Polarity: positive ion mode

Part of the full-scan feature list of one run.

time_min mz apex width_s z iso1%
7.92 638.195 1.4e2 7 - -
7.93 568.286 8.0e1 5 - -
7.94 531.262 9.9e1 8 1 46
7.94 257.223 7.9e1 7 - -
7.95 549.273 4.8e2 7 - -
7.95 301.242 1.3e2 8 1 25
7.97 607.269 1.2e2 7 1 33
7.97 639.201 8.3e1 8 1 36
7.97 567.281 2.4e2 7 - -
7.97 531.266 1.1e2 7 - -
8.14 158.963 1.3e2 131 - -
9.07 432.217 2.1e2 12 - -
9.07 474.226 1.3e2 4 - -
9.07 790.323 1.1e2 7 - -
9.08 466.197 8.6e1 8 - -
9.10 388.166 3.3e2 5 1 22
9.10 409.141 2.8e2 9 1 26
9.11 267.116 1.0e2 8 - -
9.14 387.157 1.2e3 9 1 30
9.14 404.188 2.1e2 9 1 28
9.14 418.202 1.7e2 11 - -
9.14 474.224 1.4e2 4 1 30
9.14 795.278 1.1e2 7 1 57
9.15 105.075 1.6e2 9 - -
9.15 121.070 1.1e2 8 1 12
10.05 460.242 1.2e2 8 - -
10.05 446.232 8.6e1 10 - -
10.11 415.192 1.8e2 10 - -
10.27 659.315 8.4e1 4 - -
10.29 730.229 8.3e1 4 - -
10.30 700.311 8.1e1 8 - -
10.33 694.355 1.2e2 11 - -
10.34 353.254 2.3e2 10 1 34
10.35 497.283 1.0e2 10 - -
10.35 659.322 9.2e1 7 1 43
10.37 699.308 1.9e2 10 - -
10.47 476.252 1.7e2 9 - -
10.50 520.252 1.4e2 7 - -
10.52 518.293 6.2e2 10 1 28
10.54 335.240 1.1e2 4 - -
10.56 705.280 1.2e2 8 - -
10.57 694.352 4.4e2 10 1 38
10.57 261.215 1.6e2 8 - -
10.58 659.322 8.2e1 8 - -
10.59 730.234 2.7e2 10 - -
10.59 497.284 9.9e1 9 1 43
10.60 704.281 9.7e1 10 2 61
10.60 701.303 1.5e2 11 - -
10.60 705.287 1.1e2 5 2 83
10.60 515.293 9.1e1 8 1 35
10.62 353.252 8.0e2 11 1 28
10.62 731.244 1.6e2 6 1 37
10.63 699.307 9.9e2 10 1 35
10.64 335.246 1.4e2 9 - -
10.64 367.131 1.1e2 11 - -
10.70 477.254 2.2e2 11 1 25
10.70 520.298 1.6e2 5 - -
10.72 476.249 7.4e2 11 - -
10.76 518.289 1.7e3 10 1 33
10.98 577.236 1.2e2 9 - -
10.99 577.244 1.3e2 6 1 33
11.00 278.213 1.3e2 8 - -
11.01 277.206 5.5e2 9 1 24
11.15 333.230 2.4e2 11 - -
11.18 479.270 1.8e2 11 - -
11.20 478.265 5.9e2 11 - -
11.25 291.189 8.6e1 5 1 24
11.31 520.305 1.6e3 11 1 31
11.31 579.244 2.2e2 10 - -
11.37 353.251 1.7e2 5 1 28
11.39 353.255 2.0e2 11 1 25
11.40 537.271 2.6e2 8 - -
11.42 480.269 1.8e2 11 - -
11.42 701.328 1.0e2 5 - -
11.43 460.259 1.0e2 10 - -
11.44 527.203 1.3e2 4 - -
11.46 488.221 1.5e2 12 - -
11.48 542.290 1.8e2 5 - -
11.48 505.227 9.3e1 10 1 34
11.48 487.217 4.8e2 11 - -
11.48 469.208 2.8e2 11 1 24
11.48 982.465 2.1e2 9 1 52
11.49 333.229 2.8e2 11 - -
11.49 1039.580 1.1e2 7 - -
11.49 1024.506 8.6e1 6 1 59
11.50 523.312 9.4e1 8 - -
11.50 955.498 8.1e1 9 - -
11.51 997.534 1.3e2 6 1 55
11.52 478.257 2.4e3 10 1 31
11.52 335.245 2.5e2 13 1 27
11.53 1056.546 2.8e2 6 1 60
11.53 992.525 1.4e2 3 - -
11.53 998.551 8.0e1 7 - -
11.54 520.296 4.3e3 10 - -
11.55 543.273 9.4e1 3 - -
11.56 521.306 1.8e3 11 - -
11.56 452.213 1.3e2 5 - -
11.57 1051.535 2.2e2 9 1 61
11.57 452.220 1.1e2 10 - -
11.58 547.271 7.9e1 4 - -
11.59 579.247 3.1e2 11 1 34
11.59 538.270 1.9e2 6 - -
11.60 497.283 9.0e1 9 - -
11.62 560.346 8.8e1 8 - -
11.63 261.215 1.6e2 10 1 23
11.64 353.251 7.2e2 10 1 31
11.64 537.270 6.2e2 10 1 32
11.64 532.314 1.9e2 8 1 32
11.64 560.338 8.6e1 7 - -
11.66 597.264 9.3e1 11 - -
11.70 337.262 1.3e2 13 - -
11.73 279.225 2.4e2 11 1 19
11.78 523.254 1.5e2 11 - -
11.80 522.251 4.9e2 11 - -
11.82 454.264 1.0e2 5 - -
11.84 454.272 1.0e2 10 - -
11.84 497.313 8.1e1 9 - -
11.86 496.312 2.6e2 11 - -
11.90 507.245 1.0e2 8 1 31
11.91 335.245 1.5e2 15 - -
11.91 335.248 1.6e2 10 - -
11.92 489.234 1.9e2 12 1 29
12.02 335.254 8.1e1 7 - -
12.12 455.273 1.6e2 10 1 26
12.12 597.269 1.0e2 11 - -
12.15 454.267 6.4e2 10 - -
12.16 579.256 2.8e2 12 1 35
12.19 597.261 1.1e2 6 1 51
12.20 496.306 1.7e3 10 1 30
12.21 523.324 1.2e2 6 - -
12.27 522.322 3.9e2 10 - -
12.30 523.332 1.1e2 3 - -
12.47 480.282 2.0e2 10 - -
12.51 523.327 4.1e2 9 1 28
12.54 522.321 1.3e3 9 - -
12.92 337.262 2.1e2 13 1 31
13.01 896.442 9.6e1 5 - -
13.03 711.422 1.6e2 13 - -
13.06 873.451 1.4e2 10 1 62
13.06 895.435 2.1e2 12 1 51
13.06 549.381 1.3e2 12 - -
13.06 890.476 1.0e2 12 - -
13.07 531.372 2.6e2 13 1 36
13.10 465.190 1.2e2 7 - -
13.35 337.261 1.4e2 16 - -
13.39 353.255 1.3e2 7 - -
13.44 473.242 8.1e1 8 - -
13.47 491.246 1.5e2 10 - -
13.49 509.257 9.1e1 13 - -
13.50 473.234 1.1e2 4 - -
13.54 447.227 1.8e2 14 - -
13.54 483.247 8.2e1 9 - -
13.55 311.245 5.6e2 15 - -
13.55 505.223 1.7e2 11 - -
13.56 312.252 1.4e2 6 1 21
13.56 539.159 1.2e2 12 1 31
13.56 465.234 2.3e2 11 - -
13.56 337.263 1.1e2 12 1 28
13.58 505.228 1.4e2 3 - -
13.73 336.313 9.8e1 9 - -
13.77 417.220 9.0e1 32 - -
13.78 524.337 1.8e2 7 - -
13.80 139.991 8.3e1 86 - -
13.99 599.370 9.3e1 7 - -
14.02 184.987 7.8e1 9 - -
14.13 280.227 1.9e2 6 - -
14.13 352.307 1.5e2 6 - -
14.14 335.137 2.7e2 6 1 25
14.14 374.283 8.6e1 5 - -
14.15 279.219 7.5e2 4 - -
14.18 448.234 1.3e2 5 - -
14.22 742.455 2.6e2 6 - -
14.22 498.290 9.2e1 4 1 24
14.22 707.344 8.2e1 5 - -
14.22 335.244 2.0e2 7 1 28
14.22 271.082 1.3e2 5 - -
14.22 384.676 1.0e2 8 - -
14.22 806.331 8.9e1 8 - -
14.23 756.470 2.7e2 6 1 45
14.23 813.333 1.0e2 5 - -
14.23 627.302 8.2e1 5 1 31
14.24 733.394 2.2e3 8 1 41
14.24 711.416 8.3e2 8 1 46
14.24 549.379 6.2e2 8 1 38
14.24 728.443 3.3e2 8 1 46
14.24 739.370 2.0e2 7 2 84
14.24 385.175 1.3e2 8 2 43
14.24 743.453 1.2e2 7 - -
14.24 1193.640 1.1e2 6 1 67
14.24 271.079 1.1e2 8 - -
14.24 626.284 1.1e2 9 2 55
14.25 531.368 1.4e3 8 1 42
14.25 384.173 2.3e2 9 - -
14.25 625.282 1.5e2 5 - -
14.25 693.406 1.5e2 9 - -
14.25 1193.629 1.0e2 5 1 75
14.26 625.288 1.6e2 9 - -
14.26 1249.546 9.4e1 8 1 68
14.27 271.183 1.3e2 8 - -
14.28 263.231 1.5e2 6 1 28
